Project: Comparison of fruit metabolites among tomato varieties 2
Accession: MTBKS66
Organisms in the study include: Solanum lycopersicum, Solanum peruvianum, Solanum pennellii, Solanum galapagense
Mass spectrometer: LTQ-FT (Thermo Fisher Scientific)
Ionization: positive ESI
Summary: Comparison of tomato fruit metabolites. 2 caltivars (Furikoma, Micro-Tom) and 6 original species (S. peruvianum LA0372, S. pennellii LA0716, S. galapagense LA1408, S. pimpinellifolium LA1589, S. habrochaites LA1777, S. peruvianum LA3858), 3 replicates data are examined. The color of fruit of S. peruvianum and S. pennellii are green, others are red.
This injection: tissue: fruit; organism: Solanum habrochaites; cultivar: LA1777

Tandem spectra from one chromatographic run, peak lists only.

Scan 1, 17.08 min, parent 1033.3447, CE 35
1014.9839 | 632
1001.8444 | 536
1001.1636 | 1000
983.5166 | 253
961.3744 | 261
939.3872 | 280
871.4722 | 887
857.4237 | 235
832.3254 | 782
519.4161 | 508

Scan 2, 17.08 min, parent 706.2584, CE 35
689.3217 | 240
688.3082 | 1000
687.4564 | 349
670.3395 | 130
544.1633 | 714
543.3521 | 363
529.2518 | 260
527.6443 | 87
526.3013 | 95
514.2296 | 99

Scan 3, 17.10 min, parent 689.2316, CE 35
672.3727 | 696
671.3676 | 1000
670.6859 | 115
661.3389 | 465
618.2523 | 714
601.3262 | 137
600.1862 | 174
590.3120 | 106
578.2296 | 218
527.4505 | 127

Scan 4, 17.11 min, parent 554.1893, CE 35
537.0524 | 18
536.1744 | 1000
518.1277 | 139
508.1939 | 274
492.1328 | 21
380.1688 | 142
362.1296 | 599
344.1130 | 80
200.1947 | 339
182.1047 | 75

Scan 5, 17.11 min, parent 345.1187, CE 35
336.7457 | 166
335.9296 | 1000
328.1438 | 38
327.0956 | 263
309.2007 | 32
307.7734 | 32
291.0542 | 29
284.9099 | 27
262.9750 | 35
155.1526 | 26

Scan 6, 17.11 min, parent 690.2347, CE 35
673.2825 | 400
672.2726 | 1000
662.4111 | 177
619.3517 | 414
602.3273 | 85
601.5150 | 194
574.4374 | 91
528.2641 | 190
498.1162 | 92
423.0821 | 102

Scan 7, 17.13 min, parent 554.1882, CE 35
536.1284 | 1000
518.1166 | 112
508.1607 | 268
492.2810 | 33
490.2371 | 31
380.1874 | 131
362.1807 | 610
344.1293 | 86
200.1474 | 368
182.0980 | 84

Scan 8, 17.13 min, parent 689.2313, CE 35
672.4006 | 793
671.2750 | 1000
661.4009 | 455
645.3563 | 173
618.2508 | 660
601.1355 | 120
600.3292 | 196
590.4003 | 136
578.2144 | 115
561.1182 | 128

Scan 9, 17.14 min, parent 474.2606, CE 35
457.2451 | 208
456.3035 | 71
310.2174 | 23
293.3052 | 31
292.2529 | 11
253.1808 | 18
236.2383 | 80
223.1473 | 23
222.1150 | 1000
165.1675 | 102

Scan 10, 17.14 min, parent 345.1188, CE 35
336.8812 | 51
335.8647 | 1000
327.9167 | 35
327.1890 | 104
323.6921 | 27
323.0027 | 18
317.9997 | 17
316.9183 | 35
315.0772 | 39
309.0928 | 30

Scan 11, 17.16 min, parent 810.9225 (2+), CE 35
1165.5717 | 139
1164.5342 | 221
1065.4553 | 132
788.0508 | 301
737.0063 | 716
736.3311 | 1000
722.3285 | 120
680.4918 | 437
679.7858 | 434
666.0394 | 193

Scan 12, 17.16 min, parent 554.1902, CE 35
536.1647 | 1000
518.1213 | 115
508.2374 | 286
492.1221 | 29
380.1392 | 116
362.1660 | 535
344.1542 | 101
200.1428 | 323
182.2043 | 101
172.2102 | 29

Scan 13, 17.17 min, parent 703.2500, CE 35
685.2888 | 1000
675.4658 | 325
670.9846 | 401
659.1828 | 548
645.0008 | 373
600.2657 | 373
557.3109 | 589
541.1885 | 906
526.3901 | 306
523.5865 | 450

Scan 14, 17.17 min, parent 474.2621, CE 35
457.2598 | 214
456.2417 | 78
310.2010 | 22
293.3211 | 44
253.2603 | 22
236.2035 | 59
224.1696 | 15
223.1852 | 30
222.1394 | 1000
165.0374 | 87

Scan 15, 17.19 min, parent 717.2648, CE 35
700.3981 | 96
699.3411 | 347
685.6656 | 214
673.7327 | 133
635.9670 | 108
629.0950 | 152
555.0850 | 539
502.9547 | 127
469.2502 | 1000
275.0549 | 84

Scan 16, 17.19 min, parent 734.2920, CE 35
725.1321 | 61
716.3101 | 1000
712.0690 | 67
702.2368 | 132
698.2986 | 62
663.3852 | 68
658.1069 | 78
653.4821 | 60
572.1270 | 250
542.1052 | 55

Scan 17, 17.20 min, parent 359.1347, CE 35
344.0304 | 569
342.2861 | 461
341.2747 | 1000
317.0671 | 258
311.2162 | 324
300.2775 | 287
299.0537 | 326
196.8014 | 763
178.8279 | 419
137.1769 | 655

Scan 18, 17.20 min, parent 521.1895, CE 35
512.0175 | 672
504.2708 | 334
503.2970 | 1000
477.2368 | 306
476.4105 | 347
475.2105 | 319
425.3230 | 335
359.0900 | 745
341.3503 | 574
236.2585 | 330

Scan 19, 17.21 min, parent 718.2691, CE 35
701.1994 | 145
700.2654 | 786
686.2838 | 1000
683.3912 | 48
647.4117 | 54
557.5435 | 98
556.2344 | 158
555.4658 | 47
526.2471 | 61
376.3734 | 59

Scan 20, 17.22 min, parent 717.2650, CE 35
699.2296 | 654
692.4788 | 164
685.0143 | 120
673.2337 | 108
663.6377 | 132
636.4362 | 118
619.1254 | 110
555.0499 | 1000
537.3004 | 198
469.4124 | 328

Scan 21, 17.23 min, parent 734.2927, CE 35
716.3280 | 1000
702.5689 | 59
698.2601 | 162
680.4567 | 61
667.5882 | 44
602.2795 | 48
572.2785 | 48
514.1371 | 37
467.4614 | 70
457.0601 | 46

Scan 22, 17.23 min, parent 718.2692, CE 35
701.3405 | 71
700.3006 | 783
686.2997 | 1000
674.4169 | 63
661.7371 | 52
557.4417 | 86
556.1998 | 142
526.3777 | 51
470.4055 | 56
458.4344 | 54

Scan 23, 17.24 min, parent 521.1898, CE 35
504.3486 | 378
503.2640 | 1000
447.0253 | 277
434.3812 | 138
425.0523 | 545
375.3611 | 148
359.0528 | 651
245.1725 | 141
237.1604 | 229
236.2781 | 144

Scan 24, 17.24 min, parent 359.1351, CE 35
351.2420 | 327
349.8029 | 476
332.3221 | 355
326.9884 | 425
322.9714 | 573
304.9169 | 500
287.0092 | 327
263.1030 | 669
245.1668 | 410
197.1979 | 1000

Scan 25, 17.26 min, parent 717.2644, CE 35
699.2792 | 208
686.3405 | 187
685.3723 | 189
680.9175 | 173
655.3192 | 136
620.8643 | 347
566.7150 | 134
555.2593 | 1000
503.0192 | 177
359.1248 | 152

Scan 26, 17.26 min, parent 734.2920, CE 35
725.5901 | 100
716.3444 | 1000
715.6194 | 131
702.3397 | 147
698.3576 | 194
688.6663 | 43
603.3873 | 62
572.1421 | 93
415.3598 | 53
375.9855 | 77

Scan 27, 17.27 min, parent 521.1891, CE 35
504.1422 | 207
503.1050 | 707
489.5505 | 129
484.5373 | 129
477.3034 | 288
447.1990 | 170
442.3497 | 192
424.8044 | 359
359.1807 | 1000
236.1514 | 401

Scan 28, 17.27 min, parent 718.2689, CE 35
701.5244 | 193
700.4184 | 623
687.3537 | 86
686.3358 | 1000
622.2507 | 127
607.1470 | 93
590.5468 | 68
557.2746 | 118
556.1701 | 208
432.5150 | 74

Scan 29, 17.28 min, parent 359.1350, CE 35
351.2664 | 396
344.1955 | 1000
343.0806 | 333
341.2101 | 372
340.3568 | 591
335.2501 | 421
323.1037 | 553
309.7662 | 344
305.1221 | 718
263.0792 | 648

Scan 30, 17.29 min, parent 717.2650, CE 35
699.1864 | 1000
685.5549 | 143
653.9797 | 232
591.3257 | 127
571.2826 | 153
567.8156 | 176
555.2735 | 658
543.3719 | 126
396.0500 | 144
341.1028 | 126

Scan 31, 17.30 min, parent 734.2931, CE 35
716.2524 | 1000
702.1711 | 73
699.2935 | 33
698.4384 | 212
627.2275 | 33
613.9910 | 40
572.0402 | 77
452.9406 | 52
376.3327 | 61
239.2170 | 46

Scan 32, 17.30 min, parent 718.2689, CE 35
701.4366 | 201
700.3007 | 1000
686.3917 | 688
685.7710 | 144
620.5406 | 117
619.3109 | 122
607.2886 | 126
556.0032 | 162
468.2552 | 132
333.9830 | 214

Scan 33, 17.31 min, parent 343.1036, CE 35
334.2288 | 914
328.1951 | 284
326.0834 | 446
325.2508 | 1000
316.0205 | 495
315.1082 | 418
304.7324 | 293
284.3201 | 246
181.0466 | 891
163.0396 | 255

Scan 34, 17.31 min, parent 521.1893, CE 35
511.9567 | 97
504.4122 | 260
503.3421 | 459
502.7036 | 269
477.4370 | 100
476.2944 | 251
424.9340 | 127
359.1174 | 880
237.1133 | 218
236.1119 | 1000

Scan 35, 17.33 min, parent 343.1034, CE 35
333.8856 | 389
326.3264 | 346
325.1365 | 1000
311.0477 | 511
299.0730 | 172
297.1768 | 157
285.0160 | 135
280.1508 | 145
199.1095 | 185
181.1546 | 499

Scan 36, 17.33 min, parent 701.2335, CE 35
689.5703 | 207
684.0837 | 245
683.1194 | 1000
665.3644 | 186
654.1113 | 155
604.7048 | 237
585.4803 | 165
563.3109 | 160
553.9045 | 322
539.2963 | 354

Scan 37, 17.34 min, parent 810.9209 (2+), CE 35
1221.5330 | 82
1165.4673 | 93
1164.4714 | 215
793.5162 | 75
787.9981 | 203
737.4984 | 128
736.5339 | 1000
722.6230 | 157
680.0392 | 477
665.8989 | 78

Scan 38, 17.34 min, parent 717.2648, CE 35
708.7795 | 161
699.1751 | 774
685.4327 | 228
681.0306 | 128
673.1620 | 259
636.0796 | 182
555.0588 | 400
543.3223 | 1000
525.3891 | 274
500.4219 | 148

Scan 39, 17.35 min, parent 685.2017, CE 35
667.0897 | 239
666.4792 | 449
648.7256 | 682
619.2252 | 160
522.7695 | 1000
504.4133 | 341
486.7134 | 874
343.0306 | 870
342.2721 | 638
324.8352 | 263

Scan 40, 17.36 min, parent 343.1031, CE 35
327.0333 | 231
326.1456 | 194
325.1558 | 1000
310.9027 | 248
307.1594 | 276
297.1570 | 363
275.0524 | 212
253.2941 | 220
194.7681 | 202
181.1384 | 599

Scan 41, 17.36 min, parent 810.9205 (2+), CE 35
1165.5081 | 91
1164.5323 | 214
793.1542 | 76
788.4840 | 130
787.7520 | 85
737.4065 | 97
736.5520 | 1000
722.6129 | 142
680.0450 | 467
666.0680 | 143

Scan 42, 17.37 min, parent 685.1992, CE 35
668.5674 | 448
667.0132 | 953
648.7839 | 892
632.5706 | 846
522.6431 | 883
504.5807 | 525
486.9864 | 1000
437.3203 | 470
342.8402 | 770
324.9147 | 718

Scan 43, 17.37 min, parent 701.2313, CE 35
684.2622 | 469
683.2401 | 781
665.4480 | 280
660.6576 | 477
657.0618 | 350
654.3720 | 370
620.0927 | 556
616.2928 | 327
582.3405 | 323
539.0737 | 1000

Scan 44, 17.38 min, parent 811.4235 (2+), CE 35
1165.5731 | 182
1164.5525 | 106
793.6843 | 110
788.5363 | 212
737.4619 | 315
736.7643 | 1000
722.8370 | 96
681.0292 | 189
680.2467 | 469
666.2250 | 173

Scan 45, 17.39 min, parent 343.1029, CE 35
334.3284 | 1000
325.6683 | 168
325.0303 | 258
311.0405 | 199
301.1724 | 191
299.1448 | 162
273.9905 | 129
265.0607 | 129
233.2903 | 141
181.0998 | 173

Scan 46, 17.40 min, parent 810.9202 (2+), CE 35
1165.5479 | 119
1164.5063 | 239
1065.4619 | 117
793.2426 | 150
788.0487 | 197
737.0259 | 659
736.3776 | 1000
722.6527 | 175
680.0346 | 706
666.0674 | 145

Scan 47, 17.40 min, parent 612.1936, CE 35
450.0630 | 1000
430.1439 | 45
399.3279 | 23
398.3697 | 17
268.1121 | 83

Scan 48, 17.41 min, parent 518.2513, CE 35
501.2545 | 378
500.4042 | 68
490.3054 | 11
474.3762 | 43
457.3224 | 16
340.2592 | 16
323.3176 | 12
283.1137 | 12
236.1310 | 1000
179.2188 | 55

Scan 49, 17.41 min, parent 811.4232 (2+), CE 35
1222.5701 | 78
1166.4459 | 46
1165.4683 | 142
793.9719 | 58
788.5460 | 160
736.9274 | 1000
722.7856 | 111
681.0067 | 100
680.2800 | 367
666.4440 | 113

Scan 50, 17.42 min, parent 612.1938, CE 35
579.3106 | 11
450.1553 | 1000
430.1633 | 53
399.2849 | 19
398.3312 | 17
268.1469 | 78
250.1036 | 16

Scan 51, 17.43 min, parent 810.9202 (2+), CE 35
1165.5133 | 79
1164.4900 | 186
1065.4209 | 84
788.1347 | 196
737.3920 | 93
736.5599 | 1000
722.5362 | 132
680.4627 | 279
679.7969 | 270
665.9727 | 145

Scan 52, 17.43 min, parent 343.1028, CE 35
334.8841 | 328
333.8754 | 588
326.1699 | 427
325.1143 | 1000
311.0527 | 169
283.2391 | 227
281.1729 | 161
279.7938 | 232
262.3053 | 197
259.0552 | 165

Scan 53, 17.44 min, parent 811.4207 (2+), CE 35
1222.5068 | 85
1165.5022 | 187
1164.5450 | 93
793.8126 | 105
788.4988 | 217
737.4882 | 349
736.7639 | 1000
722.8292 | 104
680.5021 | 533
666.2949 | 128

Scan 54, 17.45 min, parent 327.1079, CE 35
317.9186 | 236
309.1281 | 303
284.1483 | 282
283.0654 | 220
270.2223 | 198
250.9089 | 1000
233.1475 | 243
215.0941 | 200
175.0438 | 291
133.1348 | 282

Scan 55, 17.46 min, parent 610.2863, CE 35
578.2123 | 214
449.1931 | 454
448.0978 | 1000
437.2055 | 54
430.1758 | 168
404.2012 | 167
398.2233 | 490
397.2172 | 218
366.3224 | 47
195.0262 | 57

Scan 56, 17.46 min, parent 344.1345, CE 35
335.9960 | 16
335.0887 | 25
326.8812 | 48
308.8694 | 182
276.0046 | 13
182.0571 | 98
180.1229 | 104
165.0314 | 1000
147.0757 | 745
119.0262 | 15

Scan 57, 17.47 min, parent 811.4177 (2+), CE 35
1165.5156 | 203
1066.5127 | 95
793.5880 | 93
788.5046 | 221
737.3929 | 285
736.7689 | 1000
722.8431 | 125
680.4619 | 518
679.7791 | 117
666.1344 | 116

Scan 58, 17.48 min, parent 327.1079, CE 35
318.6910 | 208
309.1740 | 671
291.9829 | 121
284.1250 | 256
270.2363 | 240
251.0237 | 1000
233.2343 | 265
215.0623 | 147
174.9499 | 265
133.1506 | 235

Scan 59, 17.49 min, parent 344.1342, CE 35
335.2975 | 19
327.2279 | 20
308.9629 | 159
308.3106 | 14
276.2007 | 16
182.0581 | 96
180.0898 | 106
165.0291 | 1000
147.0833 | 725
119.1524 | 14

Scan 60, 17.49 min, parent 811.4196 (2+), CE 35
1165.4714 | 214
1164.5122 | 87
793.6606 | 138
788.2851 | 164
737.3860 | 287
736.7776 | 1000
722.7703 | 128
680.9987 | 174
680.2133 | 513
666.2335 | 138
